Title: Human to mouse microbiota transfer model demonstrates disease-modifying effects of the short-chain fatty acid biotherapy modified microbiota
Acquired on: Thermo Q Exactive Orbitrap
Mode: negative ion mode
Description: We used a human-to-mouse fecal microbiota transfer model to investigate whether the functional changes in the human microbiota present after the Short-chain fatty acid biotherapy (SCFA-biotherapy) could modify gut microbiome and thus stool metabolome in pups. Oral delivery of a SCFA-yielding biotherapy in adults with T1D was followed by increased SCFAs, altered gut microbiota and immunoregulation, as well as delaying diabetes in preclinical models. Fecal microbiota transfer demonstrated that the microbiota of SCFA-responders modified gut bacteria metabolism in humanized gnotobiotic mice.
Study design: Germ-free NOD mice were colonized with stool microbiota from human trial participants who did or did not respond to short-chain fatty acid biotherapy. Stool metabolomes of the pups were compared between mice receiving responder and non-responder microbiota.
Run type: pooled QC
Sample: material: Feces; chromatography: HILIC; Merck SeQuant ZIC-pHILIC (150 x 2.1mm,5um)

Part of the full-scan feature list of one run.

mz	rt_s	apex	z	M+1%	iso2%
282.1380	372	2.8e6	2	35	-
144.0453	372	5.6e5	-	-	-
290.1361	374	1.4e6	-	-	-
100.9854	375	1.8e6	-	-	-
242.0663	377	5.3e5	-	-	-
229.1555	377	4.7e5	-	-	-
193.0166	377	3.1e5	-	-	-
91.0219	379	4.8e5	-	-	-
289.1280	383	3.1e5	-	-	-
94.9804	393	1.5e6	-	-	-
424.2464	393	3.3e5	-	-	-
289.1113	396	4.9e5	-	-	-
307.0834	399	3.0e5	-	-	-
381.1912	401	3.8e5	-	-	-
256.0646	402	1.0e6	-	-	-
389.1919	402	2.9e5	-	-	-
250.1570	403	3.7e5	2	44	-
297.1454	403	3.7e5	-	-	-
196.0939	403	2.7e5	-	-	-
423.1757	403	2.9e5	-	-	-
257.1386	405	5.2e5	-	-	-
304.1168	406	4.8e5	-	-	-
94.9804	414	1.4e6	-	-	-
91.0551	414	3.5e5	-	-	-
353.0489	414	4.2e5	-	-	-
108.9960	416	5.2e5	-	-	-
116.0715	418	3.7e5	-	-	-
87.0449	421	2.4e6	-	-	-
94.9804	422	1.5e6	-	-	-
135.9707	424	1.6e6	-	-	-
87.0449	426	2.5e6	-	-	-
150.9891	428	3.3e5	-	-	-
465.3030	430	2.7e5	-	-	-
194.9966	435	3.5e5	-	-	-
87.0449	437	2.8e6	-	-	-
94.9804	437	1.5e6	-	-	-
322.1156	438	2.8e5	-	-	-
294.1790	440	5.6e5	-	-	-
221.1543	440	3.9e5	-	-	-
132.0565	440	3.1e5	-	-	-
